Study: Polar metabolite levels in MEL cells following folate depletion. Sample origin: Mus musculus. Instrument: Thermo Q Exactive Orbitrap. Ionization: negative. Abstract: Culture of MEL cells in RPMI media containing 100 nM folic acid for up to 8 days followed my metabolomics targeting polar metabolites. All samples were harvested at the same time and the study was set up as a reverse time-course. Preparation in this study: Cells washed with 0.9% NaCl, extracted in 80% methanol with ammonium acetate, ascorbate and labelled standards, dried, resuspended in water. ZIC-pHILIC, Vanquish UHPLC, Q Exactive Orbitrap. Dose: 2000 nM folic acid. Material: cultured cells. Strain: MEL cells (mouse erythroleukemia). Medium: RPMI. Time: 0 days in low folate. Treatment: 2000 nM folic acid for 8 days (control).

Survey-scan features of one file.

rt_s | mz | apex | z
852 | 317.026 | 2.6e4 | -
853 | 134.048 | 7.4e4 | -
855 | 294.180 | 9.1e4 | -
855 | 173.115 | 3.9e4 | -
855 | 208.986 | 3.7e4 | -
856 | 174.955 | 1.0e5 | -
856 | 279.070 | 4.5e4 | -
856 | 277.984 | 3.9e4 | -
856 | 127.999 | 3.6e4 | -
856 | 164.985 | 3.2e4 | -
856 | 173.028 | 3.1e4 | -
856 | 231.064 | 3.0e4 | -
856 | 237.078 | 2.9e4 | -
856 | 581.263 | 2.6e4 | -
858 | 96.978 | 1.6e5 | -
858 | 288.968 | 4.9e4 | -
858 | 152.047 | 2.4e4 | -
859 | 521.329 | 1.9e5 | 1
859 | 556.976 | 1.1e5 | 1
859 | 257.088 | 5.3e4 | -
859 | 235.171 | 3.8e4 | -
859 | 155.072 | 3.4e4 | -
859 | 188.021 | 3.1e4 | -
859 | 385.175 | 3.0e4 | -
859 | 209.082 | 2.5e4 | -
860 | 293.177 | 4.5e5 | -
860 | 347.218 | 3.8e5 | 1
860 | 174.102 | 2.4e5 | -
860 | 198.955 | 1.6e5 | -
860 | 178.060 | 1.1e5 | -
860 | 391.182 | 1.0e5 | -
860 | 258.083 | 8.4e4 | -
860 | 169.099 | 7.5e4 | -
860 | 182.110 | 6.4e4 | -
860 | 251.095 | 6.2e4 | -
860 | 565.295 | 6.0e4 | -
860 | 163.025 | 5.8e4 | -
860 | 357.226 | 5.5e4 | -
860 | 385.163 | 5.4e4 | -
860 | 407.145 | 4.1e4 | -
860 | 695.445 | 3.3e4 | -
860 | 373.068 | 3.3e4 | -
860 | 309.173 | 3.1e4 | -
860 | 543.311 | 3.0e4 | -
860 | 559.277 | 2.9e4 | -
860 | 281.152 | 2.8e4 | -
860 | 475.164 | 2.8e4 | -
860 | 182.116 | 2.5e4 | -
862 | 156.078 | 2.1e5 | -
862 | 229.063 | 2.1e5 | 1
862 | 138.094 | 9.1e4 | -
862 | 211.061 | 9.0e4 | -
862 | 379.208 | 8.0e4 | -
862 | 190.036 | 6.3e4 | -
862 | 251.016 | 6.2e4 | -
862 | 537.980 | 5.0e4 | -
862 | 531.337 | 4.1e4 | -
862 | 271.082 | 4.1e4 | -
862 | 175.017 | 3.5e4 | -
862 | 485.028 | 3.2e4 | -
862 | 174.963 | 3.2e4 | -
862 | 171.090 | 2.9e4 | -
862 | 269.055 | 2.7e4 | -
862 | 329.073 | 2.6e4 | -
862 | 213.085 | 2.6e4 | -
862 | 325.167 | 2.6e4 | -
862 | 206.031 | 2.5e4 | -
862 | 165.089 | 2.4e4 | -
863 | 118.051 | 3.2e4 | -
863 | 236.101 | 2.4e4 | -
865 | 96.970 | 5.5e5 | -
865 | 235.080 | 1.6e5 | -
865 | 205.095 | 6.3e4 | -
865 | 505.980 | 5.1e4 | -
866 | 295.035 | 7.2e4 | -
866 | 252.487 | 4.7e4 | -
868 | 154.948 | 1.9e5 | -
868 | 96.978 | 1.7e5 | -
868 | 173.958 | 1.6e5 | -
868 | 232.925 | 1.6e5 | -
868 | 236.006 | 1.4e5 | -
868 | 301.052 | 8.4e4 | -
868 | 239.141 | 4.8e4 | -
868 | 251.053 | 3.4e4 | -
868 | 233.925 | 2.9e4 | -
868 | 400.999 | 2.8e4 | -
868 | 154.063 | 2.6e4 | -
868 | 155.948 | 2.4e4 | -
869 | 335.028 | 4.8e4 | -
869 | 341.045 | 2.4e4 | -
871 | 99.009 | 2.0e5 | -
874 | 121.030 | 1.8e5 | -
875 | 96.970 | 5.4e5 | -
875 | 125.901 | 7.1e4 | -
875 | 347.027 | 5.5e4 | -
875 | 314.932 | 2.5e4 | -
877 | 313.932 | 1.2e5 | -
877 | 99.020 | 3.3e4 | -
881 | 151.052 | 3.4e4 | -
884 | 236.954 | 3.0e4 | -
